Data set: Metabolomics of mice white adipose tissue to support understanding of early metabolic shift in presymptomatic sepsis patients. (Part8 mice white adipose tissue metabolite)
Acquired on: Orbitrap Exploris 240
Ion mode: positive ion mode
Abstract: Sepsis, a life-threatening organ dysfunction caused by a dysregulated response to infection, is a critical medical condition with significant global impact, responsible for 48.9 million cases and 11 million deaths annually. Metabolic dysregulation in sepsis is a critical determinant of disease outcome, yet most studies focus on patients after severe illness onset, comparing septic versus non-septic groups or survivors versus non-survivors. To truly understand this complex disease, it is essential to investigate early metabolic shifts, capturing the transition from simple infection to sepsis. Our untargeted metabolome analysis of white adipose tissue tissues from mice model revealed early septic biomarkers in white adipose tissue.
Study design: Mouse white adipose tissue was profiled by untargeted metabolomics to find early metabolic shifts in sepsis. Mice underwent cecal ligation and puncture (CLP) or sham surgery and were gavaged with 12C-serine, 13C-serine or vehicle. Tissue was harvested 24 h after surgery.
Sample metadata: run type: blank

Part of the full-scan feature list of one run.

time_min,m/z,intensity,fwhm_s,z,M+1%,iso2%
0.06,127.087,2.7e4,66,-,-,-
0.06,201.123,2.5e4,80,-,-,-
0.06,152.107,2.0e4,6,-,-,-
0.06,167.107,2.0e4,6,-,-,-
0.06,200.184,1.9e4,5,-,-,-
0.07,269.211,2.4e4,60,-,-,-
0.07,158.118,2.3e4,30,-,-,-
0.08,111.055,3.0e4,80,-,-,-
0.08,287.222,2.2e4,49,-,-,-
0.08,202.180,1.9e4,5,-,-,-
0.10,420.319,2.6e4,60,-,-,-
0.10,281.247,2.1e4,66,-,-,-
0.10,103.075,2.1e4,6,-,-,-
0.10,143.082,2.0e4,58,-,-,-
0.11,403.860,9.0e4,18,-,-,-
0.11,481.818,6.2e4,57,-,-,-
0.11,476.816,3.1e4,20,-,-,-
0.11,394.831,2.3e4,15,-,-,-
0.11,133.966,2.0e4,17,-,-,-
0.12,499.827,4.4e4,11,-,-,-
0.12,151.985,3.1e4,13,-,-,-
0.12,466.819,2.9e4,58,-,-,-
0.12,273.880,2.2e4,4,-,-,-
0.12,111.117,1.9e4,7,-,-,-
0.13,467.801,6.7e4,58,-,-,-
0.13,192.972,4.0e4,61,-,-,-
0.13,167.972,2.8e4,36,-,-,-
0.13,195.113,2.4e4,41,-,-,-
0.13,125.071,2.4e4,76,-,-,-
0.13,132.066,2.2e4,6,-,-,-
0.13,99.055,2.0e4,78,-,-,-
0.14,485.811,8.5e4,56,-,-,-
0.14,422.804,4.0e4,55,-,-,-
0.14,498.844,3.1e4,6,-,-,-
0.14,190.988,2.6e4,55,-,-,-
0.14,155.107,2.6e4,32,-,-,-
0.14,127.956,2.5e4,10,-,-,-
0.14,81.053,2.3e4,10,-,-,-
0.14,280.928,2.2e4,6,-,-,-
0.14,378.813,2.0e4,13,-,-,-
0.15,104.963,3.0e5,23,-,-,-
0.15,144.983,4.9e4,9,-,-,-
0.15,145.967,4.9e4,18,-,-,-
0.15,146.974,2.8e4,18,-,-,-
0.15,158.974,2.3e4,13,-,-,-
0.15,355.288,2.3e4,61,-,-,-
0.15,323.916,2.1e4,40,-,-,-
0.15,402.865,2.0e4,19,-,-,-
0.15,123.117,1.9e4,73,-,-,-
0.16,88.968,1.6e5,15,-,-,-
0.16,130.963,1.0e5,13,-,-,-
0.16,103.979,8.2e4,26,-,-,-
0.16,159.982,6.9e4,11,-,-,-
0.16,122.974,4.6e4,23,-,-,-
0.16,148.973,4.5e4,18,-,-,-
0.16,177.993,3.5e4,13,-,-,-
0.16,149.985,3.0e4,15,-,-,-
0.16,111.982,2.9e4,12,-,-,-
0.16,117.055,2.7e4,55,-,-,-
0.16,376.820,2.5e4,14,-,-,-
0.16,163.964,2.2e4,37,-,-,-
0.18,96.982,2.1e5,29,-,-,-
0.18,98.980,1.0e5,25,-,-,-
0.18,278.888,6.3e4,11,-,-,-
0.18,145.954,5.1e4,18,-,-,-
0.18,99.964,4.5e4,42,-,-,-
0.18,131.951,3.3e4,23,-,-,-
0.18,100.932,3.3e4,25,-,-,-
0.18,283.900,2.6e4,75,-,-,-
0.18,77.965,2.2e4,57,-,-,-
0.18,86.953,2.1e4,8,-,-,-
0.19,81.954,2.1e5,25,-,-,-
0.19,97.966,9.5e4,33,-,-,-
0.19,296.899,2.9e4,12,-,-,-
0.19,189.978,2.5e4,45,-,-,-
0.19,175.026,2.5e4,17,-,-,-
0.19,151.969,2.2e4,17,-,-,-
0.20,119.959,1.9e5,134,-,-,-
0.20,157.018,8.3e4,30,-,-,-
0.20,430.823,8.0e4,38,-,-,-
0.20,415.845,5.9e4,22,-,-,-
0.20,401.866,3.4e4,15,-,-,-
0.20,416.844,2.9e4,18,-,-,-
0.21,173.029,2.4e5,25,-,-,-
0.21,417.840,1.5e5,24,-,-,-
0.21,432.820,8.3e4,39,-,-,-
0.21,160.013,5.8e4,31,-,-,-
0.21,446.852,3.9e4,25,-,-,-
0.21,172.033,3.0e4,18,-,-,-
0.21,237.221,2.4e4,79,-,-,-
0.21,485.830,2.4e4,56,-,-,-
0.22,171.033,3.2e4,19,-,-,-
0.24,115.039,1.9e4,8,-,-,-
0.25,161.010,6.5e4,31,-,-,-
0.25,267.896,2.8e4,53,-,-,-
0.25,418.840,2.7e4,19,-,-,-
0.25,271.227,2.3e4,78,-,-,-
0.25,304.904,2.0e4,55,-,-,-
0.26,429.824,1.2e5,37,-,-,-
0.26,399.804,4.4e4,53,-,-,-
